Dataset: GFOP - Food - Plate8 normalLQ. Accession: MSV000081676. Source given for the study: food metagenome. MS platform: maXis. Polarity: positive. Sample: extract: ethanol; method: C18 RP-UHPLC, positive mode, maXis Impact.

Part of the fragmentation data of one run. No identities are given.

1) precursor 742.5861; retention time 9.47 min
742.5853 3
606.5700 3
605.5655 13
604.5518 7
603.5488 22
602.5376 23
601.5349 47
313.3116 2
312.3063 19
311.3032 100
309.2871 7
306.2865 3
265.2604 3
263.2450 3
184.0786 4
177.1170 3
133.0904 7
89.0629 3

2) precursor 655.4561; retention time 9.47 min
655.4565 6
313.3097 3
312.3066 19
311.3032 100
133.0900 3

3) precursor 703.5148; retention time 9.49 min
703.5148 100
701.4943 4
700.4875 5
699.4864 1
313.3084 2
312.3067 3
311.3026 3
185.0817 1
184.0787 22

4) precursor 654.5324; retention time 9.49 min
313.3097 3
312.3065 23
311.3032 100
133.0900 4

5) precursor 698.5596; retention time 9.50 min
313.3103 2
312.3068 21
311.3035 100
310.2883 3
309.2877 10
184.0785 30
177.1174 3
133.0903 5
89.0636 3

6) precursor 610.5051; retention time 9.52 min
313.3096 3
312.3067 22
311.3032 100
133.0896 2

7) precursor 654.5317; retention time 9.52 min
652.4236 3
313.3120 2
312.3070 21
311.3029 100
310.2924 5
309.2873 14
283.2724 3
177.1181 3
133.0895 4
89.0636 3

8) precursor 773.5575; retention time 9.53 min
773.5584 100
339.3254 2
338.3226 5
337.3193 4

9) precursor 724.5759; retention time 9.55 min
724.5759 3
707.5485 2
339.3261 3
338.3229 26
337.3196 100
177.1167 3
133.0901 6
89.0631 2

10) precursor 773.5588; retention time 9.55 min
773.5581 100
339.3244 2
338.3227 5
337.3198 4
309.2874 1
184.0786 1
89.0628 1

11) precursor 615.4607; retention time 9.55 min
615.4584 100
613.4429 84
612.4321 32
611.4301 2
337.3200 9
313.3084 2
309.2898 3

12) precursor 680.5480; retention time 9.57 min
339.3267 3
338.3226 25
337.3194 100
133.0900 4

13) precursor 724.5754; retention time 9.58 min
724.5749 4
722.4374 2
721.5002 2
339.3263 3
338.3221 25
337.3190 100
310.2922 4
309.2865 15
184.0786 8
177.1173 2
133.0895 6
89.0634 4

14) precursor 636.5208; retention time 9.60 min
633.5219 3
339.3254 3
338.3223 25
337.3192 100
133.0896 4

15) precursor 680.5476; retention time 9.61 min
680.5473 2
339.3246 3
338.3229 22
337.3188 100
310.2895 3
309.2872 12
177.1169 2
133.0884 5
89.0639 2

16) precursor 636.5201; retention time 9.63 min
634.5261 22
634.4479 2
633.5242 32
467.4216 3
439.3903 3
433.3394 4
412.3655 4
411.3567 6
405.3055 2
383.3341 2
339.3282 4
338.3240 26
337.3192 100
310.2901 2
309.2883 12
155.1489 2
133.0881 3

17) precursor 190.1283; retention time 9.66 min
190.1275 35
175.1029 18
174.0956 46
173.0892 27
162.0969 5
161.0871 20
160.0806 79
158.0946 4
158.0689 5
157.0940 4
149.0868 5
148.0801 31
147.0983 4
147.0715 20
146.0955 11
146.0654 29
145.0930 100
144.0832 16
135.0696 6
134.0636 29
133.0556 23
131.0771 4
130.0703 9
122.0635 11
120.0848 6
117.0720 3
107.0531 11

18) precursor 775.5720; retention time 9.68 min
775.5740 100
774.0106 1
773.5544 3
773.0070 1
772.5059 1
633.5187 1
632.5878 1
631.5796 1
591.5486 1
341.3395 2
340.3373 5
339.3347 4
309.2879 2
184.0791 5
177.1194 1
133.0880 1
89.0626 1

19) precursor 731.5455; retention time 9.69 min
731.5462 100
729.5270 2
729.0153 1
728.5134 1
341.3424 1
340.3392 4
339.3358 3
309.2871 1
185.0815 1
184.0789 21

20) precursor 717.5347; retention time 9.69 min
717.5297 20
715.4775 3
714.4967 4
578.5283 3
577.5256 11
576.5217 38
575.5184 100
337.2867 3
313.2798 3
309.2904 3
306.2894 5
282.2870 3
263.2443 4
239.2440 5
184.0788 23
123.1204 3
95.0893 2

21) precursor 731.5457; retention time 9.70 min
731.5457 100
729.5251 4
729.0170 4
728.5142 4
341.3411 2
340.3385 4
339.3351 3
309.2876 2
185.0797 3
184.0785 50

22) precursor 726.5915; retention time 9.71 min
726.5892 4
724.5012 2
723.5193 4
723.4803 3
709.5692 2
542.4971 2
361.2838 3
341.3429 4
340.3387 18
339.3345 100
337.3196 7
310.2882 3
309.2868 10
307.2734 3
184.0785 42
177.1178 3
133.0900 8
117.0957 2
89.0633 4

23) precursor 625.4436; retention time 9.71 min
625.4437 7
623.0473 24
622.0440 100
558.0328 4
540.0197 12
478.0002 4
476.0033 2
455.9987 2
393.9819 2
325.3195 6

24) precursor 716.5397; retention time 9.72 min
713.4975 3
578.5309 3
577.5279 13
576.5210 47
575.5177 100
337.2856 3
313.2817 4
309.2857 8
306.2858 4
263.2418 6
239.2445 5
184.0787 22
123.1211 2
109.1056 2

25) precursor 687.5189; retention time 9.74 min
687.5176 100
685.9603 4
685.5019 21
684.9532 3
684.4537 6
683.9517 1
633.5188 2
549.5027 3
520.3604 1
498.3535 1
492.3521 1
481.2738 1
470.3277 1
437.2419 1
399.2372 1
393.2165 1
349.1968 1
341.3483 1
340.3413 2
339.3365 2
337.2839 1
322.1954 1
310.2877 2
309.2875 8
307.2679 1
283.2709 1
255.2430 2
184.0799 3
177.1139 1
133.0902 2
89.0629 1

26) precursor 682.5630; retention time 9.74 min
680.9489 12
680.5566 7
680.4483 18
679.9528 8
679.4494 21
470.3333 9
439.3969 6
411.3590 18
393.2206 8
383.3256 10
360.2203 8
340.3347 26
339.3335 100
338.3232 19
337.3161 66
311.3029 11
310.2885 16
309.2859 63
307.2807 10
307.2062 7
292.1774 18
281.2596 11
255.2344 19
202.1257 7
133.0900 21
89.0615 11

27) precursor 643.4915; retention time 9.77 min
643.4927 97
641.9342 28
641.4731 100
641.4351 88
641.3289 4
640.9302 8
640.7501 5
640.4238 10
481.2798 4
470.3330 4
339.3323 7
310.2930 6
309.2827 20
305.1660 5
294.1796 6
256.2441 4
255.2422 7
133.0900 4

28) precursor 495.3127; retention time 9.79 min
495.3123 100
493.2628 1
492.5622 2
483.3567 7
482.3556 25
362.2085 1
306.1932 1
268.1783 1
227.1336 2
202.1276 4

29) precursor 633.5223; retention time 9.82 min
633.5220 100
631.9140 1
631.4465 6
631.4208 5
631.3465 1
630.9098 3
630.4729 8
630.4228 4
489.4048 3
468.4221 2
467.4219 5
462.3685 2
461.3715 5
441.3912 1
440.3890 4
439.3893 6
434.3412 5
433.3397 8
413.3673 2
412.3589 4
411.3579 21
406.3192 1
405.3077 2
403.2636 1
383.3215 7
311.3021 1
310.2956 2
309.2872 7
184.1857 3
183.1793 6
155.1469 2
127.1125 2
109.1062 1

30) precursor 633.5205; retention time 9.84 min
633.5225 100
631.9131 1
631.4400 4
630.9171 2
630.4145 2
490.4020 1
489.3972 2
468.4267 3
467.4169 5
462.3730 2
461.3661 3
440.3952 2
439.3893 7
434.3416 2
433.3417 7
413.3652 1
412.3605 8
411.3579 20
405.3021 2
384.3339 2
383.3246 5
360.7735 1
311.2983 1
310.2854 2
309.2867 4
307.2718 1
283.2670 1
227.1325 1
183.1793 6
155.1486 2
133.0873 1
127.1167 2
123.1203 1
109.1061 2
95.0887 3
85.1048 2

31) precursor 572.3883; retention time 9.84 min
572.3831 11
570.4187 47
570.3284 12
569.4106 100
569.3290 19
556.3935 12
544.3962 6
472.3678 11
471.3596 5
470.3557 9
384.2259 28
357.2346 8
356.2323 49
341.2069 6
340.3390 12
339.3343 45
326.1830 38
310.1907 8
309.2760 7
298.1048 5
283.1942 12
282.1931 56
280.1805 8
267.2205 8
267.1690 13
254.1668 6
254.1274 11
252.1471 6
232.1379 21
211.1540 11
190.1240 7
145.1045 24
133.0889 14

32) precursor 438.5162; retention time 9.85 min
438.5134 100
95.0880 4

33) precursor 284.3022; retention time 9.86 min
284.3020 100
267.2932 2
266.2912 15
252.2695 1
238.2599 1
201.0608 1
116.9720 1
112.1164 1
98.0992 3
97.1045 2
95.0887 2
84.0834 6
83.0884 5
70.0684 3
69.0749 1
67.0569 1

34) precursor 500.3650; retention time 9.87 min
500.3647 100
498.3854 22
484.3466 6
483.3575 34
482.3570 48
470.3145 5
360.2390 4
337.2437 7
336.2406 26
309.2146 6
308.2078 23
306.1938 5
296.2084 8
294.1918 10
282.1911 21
280.1749 9
268.1764 5
267.1719 4
254.1585 4
240.1438 5
227.1371 6
226.1245 4
205.1640 34
202.1281 12
192.1533 5
191.1492 17
188.1130 7
175.1510 6
174.0971 4
173.1359 10
165.1318 11
150.0939 4
147.1215 6
145.1046 5
135.0838 8
133.1038 5

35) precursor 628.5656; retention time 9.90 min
626.9238 5
626.4444 17
626.3562 3
626.0733 5
625.9149 4
625.4413 40
625.0507 8
489.4100 3
468.4260 12
467.4184 35
454.3167 3
440.3895 9
439.3909 42
437.2434 4
433.3395 11
432.3099 4
413.3619 4
412.3583 26
411.3557 100
405.3020 4
384.3289 14
383.3277 45
322.1984 4
310.2908 6
310.1861 4
309.2872 15
211.2129 4
183.1794 20
165.1650 4
155.1469 7
137.1358 5
133.0882 3
127.1139 9
123.1191 6
109.1030 5
95.0889 16

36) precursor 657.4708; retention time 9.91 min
657.4720 100
655.9350 3
655.4899 37
655.4528 33
654.7753 3
654.4388 11
653.9277 5
526.3083 3
439.3870 3
426.2894 5
412.3615 3
411.3569 6
383.3197 3
349.1859 3
310.2889 5
309.2878 14
281.2579 3
184.0777 4
133.0921 3
127.1166 3

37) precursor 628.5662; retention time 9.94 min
626.0533 3
625.4682 7
625.0468 5
489.4025 4
468.4236 6
467.4185 33
461.3668 3
440.3882 9
439.3886 35
433.3396 9
413.3666 3
412.3568 25
411.3588 100
405.3035 6
384.3304 6
383.3258 45
310.2869 3
309.2907 5
309.2596 3
283.2744 5
255.2360 3
229.1823 3
211.2135 7
183.1799 21
155.1472 8
127.1150 7
123.1218 3
109.1038 12
95.0890 4

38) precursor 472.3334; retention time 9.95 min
472.3339 8
470.3892 5
469.5605 4
469.4001 10
442.2865 9
253.1462 13
252.1453 100
252.1054 4
243.1290 4
237.1213 6
121.1048 4

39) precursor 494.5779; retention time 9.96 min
494.5783 100
492.5699 3
484.3477 3
483.3603 15
482.3535 59
294.1903 2
267.1686 2
242.2900 4
241.1488 2
227.1370 5
184.0771 2

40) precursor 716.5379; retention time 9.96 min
714.5399 3
714.4677 4
713.5259 6
713.4660 5
696.5543 2
621.4997 4
600.5175 3
599.5157 6
593.3594 3
579.5551 3
578.5291 2
577.5292 14
576.5190 40
575.5179 86
534.4983 3
516.4917 3
337.2887 2
313.2841 3
310.2870 3
309.2863 11
306.2881 5
283.2732 3
280.2766 2
263.2435 4
262.2590 15
255.2397 3
239.2444 4
199.1401 3
185.0818 5
184.0778 100
133.0912 2
123.1221 4
109.1044 3
95.0890 3
89.0630 3
81.0757 2
